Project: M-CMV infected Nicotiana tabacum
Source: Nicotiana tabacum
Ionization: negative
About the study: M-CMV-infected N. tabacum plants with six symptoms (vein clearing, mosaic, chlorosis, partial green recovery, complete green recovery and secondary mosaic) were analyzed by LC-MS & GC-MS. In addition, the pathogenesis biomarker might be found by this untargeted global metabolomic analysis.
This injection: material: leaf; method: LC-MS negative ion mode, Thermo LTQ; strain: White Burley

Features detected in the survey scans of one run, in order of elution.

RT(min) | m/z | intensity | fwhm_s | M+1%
4.61 | 564.7 | 9.9e2 | 6 | -
4.61 | 731.2 | 9.4e2 | 10 | -
4.62 | 431.3 | 1.2e3 | 3 | -
4.62 | 441.3 | 1.2e3 | 6 | -
4.62 | 265.0 | 1.2e3 | 9 | -
4.62 | 643.5 | 1.0e3 | 7 | -
4.62 | 545.4 | 9.0e2 | 6 | -
4.63 | 583.0 | 5.7e3 | 1 | 27
4.63 | 106.4 | 3.9e3 | 4 | -
4.63 | 359.4 | 2.3e3 | 3 | -
4.63 | 433.3 | 2.3e3 | 5 | 33
4.63 | 647.5 | 1.9e3 | 3 | -
4.63 | 365.2 | 1.6e3 | 2 | 38
4.63 | 371.2 | 1.4e3 | 11 | -
4.63 | 663.4 | 1.1e3 | 14 | -
4.63 | 524.6 | 1.1e3 | 14 | -
4.63 | 708.4 | 9.8e2 | 4 | -
4.64 | 197.1 | 4.7e3 | 2 | -
4.64 | 355.3 | 2.8e3 | 3 | -
4.64 | 482.9 | 1.6e3 | 5 | -
4.64 | 291.2 | 1.2e3 | 2 | -
4.64 | 601.4 | 1.2e3 | 2 | -
4.65 | 399.3 | 4.5e3 | 2 | -
4.65 | 289.1 | 2.1e3 | 3 | -
4.65 | 684.7 | 1.4e3 | 6 | -
4.65 | 236.4 | 1.3e3 | 13 | -
4.65 | 642.6 | 8.8e2 | 9 | -
4.65 | 405.0 | 2.5e3 | 1 | -
4.65 | 361.3 | 1.9e3 | 3 | 30
4.65 | 451.2 | 1.5e3 | 2 | -
4.65 | 397.3 | 1.2e3 | 3 | -
4.66 | 323.3 | 3.2e3 | 2 | -
4.66 | 389.0 | 2.2e3 | 4 | -
4.66 | 835.3 | 1.6e3 | 2 | 59
4.66 | 578.5 | 1.6e3 | 5 | -
4.66 | 595.5 | 1.5e3 | 6 | 57
4.66 | 440.7 | 1.3e3 | 10 | -
4.66 | 706.2 | 9.1e2 | 5 | -
4.67 | 369.3 | 3.0e3 | 3 | 40
4.67 | 277.2 | 2.6e3 | 3 | -
4.67 | 775.3 | 1.7e3 | 5 | -
4.67 | 572.7 | 1.1e3 | 5 | -
4.67 | 358.4 | 1.1e3 | 6 | -
4.67 | 261.1 | 9.9e2 | 14 | -
4.68 | 174.2 | 4.7e3 | 2 | -
4.68 | 573.3 | 1.5e3 | 4 | 50
4.68 | 575.3 | 1.4e3 | 3 | -
4.68 | 477.2 | 9.3e2 | 9 | -
4.69 | 555.3 | 6.0e3 | 2 | -
4.69 | 661.2 | 3.8e3 | 2 | -
4.69 | 698.8 | 3.1e3 | 4 | -
4.69 | 317.5 | 1.2e3 | 14 | -
4.69 | 559.4 | 3.0e3 | 3 | 37
4.69 | 217.1 | 3.0e3 | 2 | -
4.69 | 665.5 | 2.4e3 | 3 | -
4.69 | 597.5 | 2.2e3 | 6 | 45
4.69 | 664.7 | 1.3e3 | 2 | -
4.69 | 367.3 | 1.1e3 | 5 | -
4.69 | 639.5 | 1.1e3 | 6 | -
4.69 | 419.3 | 1.1e3 | 8 | -
4.69 | 463.4 | 1.1e3 | 3 | -
4.69 | 752.4 | 1.0e3 | 3 | -
4.70 | 489.3 | 2.6e3 | 5 | -
4.70 | 209.1 | 1.6e3 | 6 | -
4.70 | 475.3 | 1.6e3 | 2 | -
4.70 | 516.1 | 1.5e3 | 2 | -
4.70 | 605.2 | 1.4e3 | 8 | -
4.70 | 351.2 | 1.3e3 | 4 | -
4.70 | 660.5 | 1.1e3 | 3 | -
4.71 | 399.3 | 4.8e3 | 2 | 43
4.71 | 518.6 | 2.3e3 | 3 | -
4.71 | 491.3 | 1.7e3 | 3 | 43
4.71 | 86.2 | 1.7e3 | 4 | -
4.71 | 337.2 | 1.5e3 | 4 | -
4.71 | 565.4 | 1.2e3 | 4 | -
4.72 | 499.4 | 3.9e3 | 5 | 46
4.72 | 357.4 | 3.5e3 | 7 | -
4.72 | 321.2 | 1.2e3 | 4 | -
4.72 | 545.5 | 1.1e3 | 6 | -
4.73 | 599.3 | 5.0e3 | 2 | 28
4.73 | 683.5 | 4.8e3 | 4 | 43
4.73 | 503.4 | 3.6e3 | 2 | -
4.73 | 356.6 | 1.7e3 | 14 | -
4.73 | 629.3 | 1.3e3 | 6 | -
4.73 | 268.5 | 1.1e3 | 6 | -
4.73 | 803.9 | 9.7e2 | 4 | -
4.73 | 539.4 | 9.1e2 | 4 | -
4.73 | 652.4 | 2.3e3 | 3 | -
4.73 | 682.6 | 1.5e3 | 4 | -
4.73 | 737.1 | 1.3e3 | 4 | -
4.73 | 312.6 | 1.2e3 | 2 | -
4.73 | 680.4 | 1.2e3 | 1 | -
4.73 | 674.6 | 9.4e2 | 4 | -
4.73 | 831.6 | 8.8e2 | 11 | -
4.73 | 196.1 | 8.8e2 | 12 | -
4.74 | 341.3 | 6.5e3 | 2 | 24
4.74 | 195.1 | 2.7e3 | 3 | -
4.74 | 714.4 | 2.4e3 | 5 | -
4.74 | 212.4 | 1.6e3 | 3 | -
4.74 | 266.6 | 1.1e3 | 13 | -
4.74 | 727.0 | 8.9e2 | 6 | -
4.74 | 584.7 | 8.8e2 | 7 | -
4.75 | 567.3 | 2.3e3 | 2 | -
4.75 | 582.3 | 1.2e3 | 12 | 59
4.75 | 558.6 | 9.1e2 | 4 | -
4.76 | 270.3 | 3.2e3 | 2 | -
4.76 | 634.9 | 1.5e3 | 2 | -
4.76 | 220.3 | 1.3e3 | 8 | -
4.76 | 817.6 | 1.2e3 | 1 | 72
4.76 | 751.6 | 1.1e3 | 3 | -
4.76 | 754.5 | 1.1e3 | 8 | 68
4.76 | 664.8 | 1.0e3 | 3 | -
4.76 | 262.4 | 1.0e3 | 6 | -
4.76 | 625.4 | 9.9e2 | 4 | -
4.76 | 263.2 | 9.9e2 | 3 | -
4.76 | 582.9 | 9.4e2 | 3 | -
4.76 | 374.1 | 9.1e2 | 7 | -
4.76 | 106.3 | 6.5e3 | 6 | -
4.76 | 329.1 | 5.9e3 | 2 | 19
4.76 | 568.4 | 3.2e3 | 3 | -
4.76 | 395.3 | 2.4e3 | 2 | -
4.76 | 371.1 | 2.4e3 | 4 | -
4.76 | 653.5 | 2.0e3 | 5 | -
4.76 | 549.1 | 1.8e3 | 5 | -
4.76 | 609.3 | 1.5e3 | 5 | -
4.76 | 607.4 | 1.3e3 | 17 | -
4.76 | 259.0 | 9.5e2 | 6 | -
4.76 | 301.1 | 9.4e2 | 9 | -
4.76 | 604.8 | 9.0e2 | 7 | -
4.77 | 679.0 | 1.9e3 | 4 | -
4.77 | 480.4 | 1.2e3 | 7 | -
4.77 | 713.3 | 1.1e3 | 13 | -
4.77 | 585.7 | 1.1e3 | 3 | -
4.77 | 602.6 | 1.1e3 | 5 | -
4.77 | 350.6 | 1.1e3 | 11 | -
4.77 | 206.2 | 1.0e3 | 33 | -
4.78 | 305.2 | 6.4e3 | 2 | 26
4.78 | 327.3 | 3.7e3 | 2 | -
4.78 | 280.8 | 1.2e3 | 6 | -
4.79 | 328.5 | 2.2e3 | 2 | -
4.79 | 289.2 | 1.1e3 | 2 | -
4.80 | 228.3 | 2.2e3 | 12 | -
4.80 | 399.2 | 2.1e3 | 4 | -
4.80 | 655.5 | 1.9e3 | 3 | -
4.80 | 485.3 | 1.3e3 | 5 | -
4.80 | 709.5 | 1.3e3 | 2 | 64
4.80 | 400.4 | 1.2e3 | 4 | -
4.80 | 423.3 | 5.6e3 | 2 | -
4.80 | 483.2 | 4.1e3 | 3 | -
4.80 | 526.6 | 3.1e3 | 2 | 30
4.80 | 111.1 | 3.0e3 | 10 | -
4.80 | 566.5 | 1.3e3 | 4 | 53
4.80 | 561.5 | 1.2e3 | 7 | -
4.80 | 482.3 | 1.1e3 | 3 | -
4.80 | 730.7 | 1.0e3 | 5 | -
4.80 | 588.6 | 9.4e2 | 3 | -
4.81 | 674.3 | 1.8e3 | 3 | -
4.81 | 548.4 | 1.6e3 | 2 | -
4.81 | 591.1 | 1.6e3 | 10 | -
4.81 | 631.7 | 1.3e3 | 3 | -
4.81 | 695.2 | 9.0e2 | 8 | -
4.82 | 647.5 | 2.5e3 | 3 | -
4.82 | 669.5 | 2.0e3 | 13 | 47
4.82 | 539.3 | 1.9e3 | 5 | -
4.82 | 670.8 | 1.6e3 | 3 | -
4.82 | 745.3 | 1.3e3 | 3 | -
4.82 | 793.5 | 1.2e3 | 3 | -
4.82 | 334.3 | 1.2e3 | 5 | -
4.82 | 468.5 | 1.0e3 | 2 | -
4.82 | 565.5 | 1.0e3 | 5 | -
4.82 | 621.9 | 9.8e2 | 4 | -
4.83 | 575.4 | 1.9e3 | 2 | -
4.83 | 469.3 | 1.5e3 | 3 | -
4.83 | 790.8 | 1.0e3 | 4 | -
4.84 | 371.2 | 2.6e3 | 3 | -
4.84 | 935.6 | 8.9e2 | 3 | -
4.85 | 311.2 | 7.4e3 | 2 | -
4.85 | 250.4 | 3.1e3 | 7 | -
4.85 | 383.3 | 2.4e3 | 2 | -
4.85 | 572.4 | 1.1e3 | 2 | -
4.85 | 247.1 | 8.8e2 | 5 | -
4.85 | 501.4 | 5.7e3 | 2 | 39
4.85 | 559.4 | 1.5e3 | 6 | -
4.85 | 812.4 | 1.0e3 | 4 | -
4.85 | 753.4 | 9.0e2 | 14 | -
4.86 | 250.8 | 4.0e3 | 26 | -
4.86 | 499.4 | 2.7e3 | 6 | -
4.86 | 570.9 | 1.8e3 | 3 | -
4.86 | 615.2 | 1.8e3 | 4 | 47
4.86 | 618.5 | 1.1e3 | 5 | -
4.86 | 646.5 | 1.1e3 | 23 | -
4.86 | 811.3 | 9.6e2 | 5 | -
4.86 | 752.4 | 9.2e2 | 7 | -
4.86 | 473.3 | 9.2e2 | 14 | -
4.87 | 497.0 | 5.0e3 | 2 | 31
4.87 | 681.2 | 4.0e3 | 4 | 48
4.87 | 319.4 | 3.1e3 | 2 | -
4.87 | 86.2 | 1.3e3 | 11 | -
4.88 | 287.3 | 3.8e3 | 2 | 24
4.88 | 413.1 | 2.8e3 | 2 | -
4.88 | 356.7 | 1.7e3 | 12 | -
4.88 | 543.3 | 1.5e3 | 14 | -
4.88 | 282.4 | 1.1e3 | 13 | -
4.89 | 489.3 | 5.9e3 | 2 | 36
4.89 | 482.4 | 5.7e3 | 2 | -
4.89 | 589.0 | 3.8e3 | 2 | -
4.89 | 793.5 | 2.3e3 | 1 | 51
4.89 | 789.3 | 2.0e3 | 4 | -
4.89 | 619.5 | 1.5e3 | 2 | -
4.89 | 550.5 | 1.2e3 | 4 | -
4.89 | 568.3 | 1.2e3 | 5 | -
4.89 | 561.2 | 9.5e2 | 2 | -
4.89 | 610.8 | 9.1e2 | 3 | -
4.89 | 721.5 | 8.9e2 | 2 | -
4.89 | 647.5 | 5.7e3 | 2 | 41
4.89 | 335.2 | 3.7e3 | 2 | -
4.89 | 569.6 | 1.4e3 | 3 | -
4.89 | 389.4 | 9.6e2 | 5 | -
4.90 | 325.2 | 7.2e3 | 2 | -
4.90 | 719.3 | 2.1e3 | 2 | 50
4.90 | 194.1 | 9.3e2 | 15 | -
4.91 | 144.2 | 5.3e3 | 22 | -
4.91 | 697.1 | 3.6e3 | 2 | -
4.91 | 433.3 | 2.4e3 | 3 | -
4.91 | 699.1 | 1.7e3 | 3 | -
4.91 | 643.4 | 1.1e3 | 5 | -
4.91 | 712.6 | 1.1e3 | 6 | -
4.91 | 672.7 | 1.1e3 | 4 | -
4.91 | 606.8 | 1.1e3 | 5 | -
4.92 | 439.9 | 6.7e3 | 1 | -
4.92 | 481.1 | 4.1e3 | 5 | -
4.92 | 495.0 | 3.1e3 | 3 | -
4.92 | 517.2 | 2.8e3 | 7 | -
4.92 | 462.6 | 2.7e3 | 3 | -
4.92 | 160.3 | 2.2e3 | 13 | -
4.92 | 607.4 | 2.2e3 | 2 | -
4.92 | 419.3 | 1.5e3 | 3 | -
4.92 | 453.3 | 1.3e3 | 6 | -
4.92 | 547.5 | 1.3e3 | 6 | -
4.92 | 703.6 | 1.2e3 | 6 | 69
4.92 | 420.6 | 1.2e3 | 5 | -
4.92 | 859.5 | 1.0e3 | 5 | -
4.92 | 201.2 | 3.5e3 | 2 | -
4.92 | 463.0 | 3.2e3 | 3 | -
4.92 | 359.4 | 2.8e3 | 2 | -
4.92 | 666.8 | 2.0e3 | 5 | -
4.92 | 608.5 | 1.9e3 | 5 | 56
4.92 | 706.8 | 1.8e3 | 3 | -
4.92 | 754.5 | 1.1e3 | 9 | -
4.92 | 796.5 | 9.8e2 | 3 | -
4.92 | 652.8 | 9.4e2 | 4 | -
4.93 | 307.3 | 7.0e3 | 2 | -
4.93 | 801.4 | 7.0e3 | 2 | 54
4.93 | 759.5 | 2.5e3 | 2 | -
4.93 | 525.4 | 2.3e3 | 2 | 34
4.93 | 870.5 | 1.9e3 | 3 | 67
4.93 | 403.2 | 1.9e3 | 4 | -
4.93 | 238.3 | 1.6e3 | 9 | -
4.93 | 363.2 | 9.3e2 | 17 | -
4.93 | 619.1 | 8.9e2 | 3 | -
4.94 | 321.2 | 5.7e3 | 2 | 28
4.94 | 435.4 | 5.5e3 | 3 | 38
4.94 | 518.5 | 1.9e3 | 5 | -
4.94 | 791.5 | 1.3e3 | 12 | 71
4.94 | 389.1 | 1.0e3 | 3 | -
4.94 | 626.7 | 9.2e2 | 6 | -
4.95 | 519.1 | 7.2e3 | 4 | 43
4.95 | 351.0 | 2.6e3 | 5 | -
4.95 | 623.5 | 1.9e3 | 5 | -
4.95 | 711.5 | 1.4e3 | 6 | -
4.95 | 586.7 | 1.3e3 | 9 | -
4.95 | 555.3 | 1.2e3 | 5 | -
4.95 | 492.5 | 9.1e2 | 3 | -
4.96 | 211.1 | 2.9e3 | 2 | -
4.96 | 287.4 | 1.8e3 | 2 | -
4.96 | 689.4 | 1.7e3 | 6 | 65
4.96 | 628.8 | 1.6e3 | 10 | -
4.96 | 671.5 | 1.3e3 | 3 | -
4.96 | 96.2 | 1.2e3 | 6 | -
4.96 | 813.5 | 1.2e3 | 9 | 63
4.96 | 738.5 | 9.2e2 | 3 | -
4.96 | 358.4 | 8.8e2 | 3 | -
4.96 | 668.6 | 4.5e3 | 6 | -
4.96 | 461.3 | 2.4e3 | 2 | -
4.96 | 643.1 | 1.1e3 | 3 | -
4.96 | 861.1 | 1.1e3 | 3 | -
4.96 | 585.4 | 1.1e3 | 5 | -
4.96 | 655.4 | 9.3e2 | 7 | -
4.97 | 569.3 | 5.9e3 | 2 | 37
4.97 | 591.4 | 2.0e3 | 2 | -
4.97 | 621.1 | 1.2e3 | 3 | -
4.97 | 455.5 | 1.2e3 | 7 | -
4.97 | 475.3 | 9.0e2 | 2 | -
4.98 | 229.0 | 4.7e3 | 20 | -
4.98 | 128.0 | 3.3e3 | 150 | -
4.98 | 352.1 | 1.1e3 | 4 | -
4.98 | 602.7 | 1.0e3 | 8 | -
4.98 | 563.3 | 9.7e2 | 3 | -
4.98 | 386.4 | 9.5e2 | 9 | -
4.99 | 357.2 | 3.0e3 | 12 | -
4.99 | 236.2 | 2.2e3 | 2 | -
4.99 | 515.4 | 1.5e3 | 7 | 49
4.99 | 376.4 | 1.1e3 | 4 | -
4.99 | 471.4 | 1.1e3 | 6 | -
4.99 | 617.4 | 1.1e3 | 5 | -
4.99 | 761.0 | 9.8e2 | 4 | -
4.99 | 316.4 | 9.4e2 | 6 | -
4.99 | 434.8 | 9.2e2 | 10 | -
4.99 | 565.4 | 8.9e2 | 4 | -
5.00 | 307.2 | 5.3e3 | 2 | -
5.00 | 557.4 | 3.0e3 | 2 | -
5.00 | 595.5 | 2.4e3 | 2 | 35
5.00 | 593.4 | 2.0e3 | 3 | -
5.00 | 579.3 | 1.6e3 | 3 | 38
5.00 | 581.3 | 1.4e3 | 8 | -
5.00 | 806.3 | 1.2e3 | 5 | -
5.00 | 618.5 | 1.1e3 | 6 | -
5.00 | 737.3 | 1.1e3 | 6 | -
5.00 | 657.4 | 8.9e2 | 9 | -
5.00 | 392.6 | 8.8e2 | 6 | -
5.00 | 699.2 | 6.2e3 | 3 | 40
5.00 | 334.6 | 2.7e3 | 5 | -
5.00 | 559.5 | 1.8e3 | 2 | -
5.00 | 613.4 | 1.4e3 | 2 | -
5.00 | 564.7 | 1.0e3 | 5 | -
5.00 | 852.6 | 9.2e2 | 3 | -
5.01 | 545.3 | 2.9e3 | 4 | -
5.01 | 807.5 | 1.9e3 | 4 | -
5.01 | 588.5 | 1.9e3 | 3 | -
5.01 | 372.3 | 1.8e3 | 3 | -
5.01 | 625.5 | 1.4e3 | 4 | -
5.01 | 568.1 | 1.4e3 | 3 | -
5.01 | 666.3 | 1.2e3 | 6 | -
5.02 | 353.3 | 3.2e3 | 8 | -
5.02 | 583.4 | 1.9e3 | 4 | -
5.02 | 354.2 | 1.4e3 | 3 | -
5.02 | 304.5 | 1.1e3 | 5 | -
5.02 | 610.4 | 1.1e3 | 10 | -
5.02 | 801.6 | 1.1e3 | 2 | -
5.02 | 624.6 | 9.8e2 | 7 | -
5.02 | 402.5 | 9.7e2 | 3 | -
5.02 | 520.5 | 9.3e2 | 5 | -
5.03 | 527.5 | 3.1e3 | 2 | 31
5.03 | 541.4 | 1.5e3 | 7 | -
5.03 | 549.1 | 1.4e3 | 4 | -
5.03 | 695.4 | 9.6e2 | 4 | -
5.03 | 542.5 | 9.3e2 | 3 | -
5.03 | 405.2 | 5.7e3 | 3 | -
5.03 | 385.3 | 5.0e3 | 3 | -
5.03 | 443.0 | 5.0e3 | 2 | -
5.03 | 359.4 | 4.9e3 | 2 | 24
5.03 | 675.2 | 4.3e3 | 2 | 38
5.03 | 665.2 | 3.8e3 | 4 | -
5.03 | 368.5 | 2.7e3 | 2 | -
5.03 | 273.3 | 2.4e3 | 4 | -
5.03 | 369.3 | 2.3e3 | 2 | -
5.03 | 407.3 | 1.8e3 | 4 | -
5.03 | 330.3 | 1.0e3 | 9 | -
5.03 | 495.1 | 1.0e3 | 4 | -
5.03 | 721.3 | 9.6e2 | 5 | -
5.04 | 491.5 | 6.1e3 | 3 | 45
5.04 | 432.0 | 5.3e3 | 2 | -
5.04 | 674.7 | 4.7e3 | 3 | -
5.04 | 221.2 | 3.9e3 | 2 | -
5.04 | 707.4 | 3.8e3 | 2 | 55
5.04 | 379.2 | 3.8e3 | 3 | -
5.04 | 239.1 | 3.4e3 | 2 | -
5.04 | 378.4 | 2.6e3 | 2 | -
5.04 | 235.2 | 2.4e3 | 2 | -
5.04 | 773.5 | 1.7e3 | 3 | -
5.04 | 815.0 | 1.5e3 | 5 | -
5.04 | 240.2 | 1.5e3 | 3 | -
5.04 | 388.6 | 1.3e3 | 3 | -
5.04 | 469.4 | 1.2e3 | 6 | -
5.04 | 410.2 | 1.2e3 | 4 | -
5.04 | 457.4 | 1.1e3 | 11 | -
5.04 | 394.4 | 1.1e3 | 6 | -
5.04 | 785.2 | 1.0e3 | 6 | -
5.04 | 86.1 | 9.3e2 | 3 | -
5.05 | 305.3 | 4.8e3 | 2 | -
5.05 | 474.8 | 4.4e3 | 3 | -
5.05 | 413.0 | 3.5e3 | 3 | -
5.05 | 384.7 | 3.3e3 | 2 | -
5.05 | 714.9 | 3.2e3 | 2 | -
5.05 | 451.3 | 3.1e3 | 2 | -
5.05 | 653.5 | 1.9e3 | 4 | -
5.05 | 861.2 | 1.3e3 | 4 | -
5.05 | 456.9 | 1.0e3 | 4 | -
5.05 | 835.8 | 9.5e2 | 4 | -
5.06 | 631.5 | 7.3e3 | 2 | 35
5.06 | 651.5 | 3.6e3 | 5 | -
5.06 | 628.6 | 1.9e3 | 2 | -
5.06 | 568.4 | 1.6e3 | 8 | -
5.06 | 573.4 | 1.5e3 | 7 | -
5.06 | 694.8 | 1.4e3 | 8 | -
5.06 | 673.3 | 1.2e3 | 4 | -
5.07 | 377.4 | 2.4e3 | 4 | -
5.07 | 287.2 | 2.0e3 | 3 | -
5.07 | 569.3 | 1.9e3 | 2 | -
5.07 | 461.3 | 1.9e3 | 10 | -
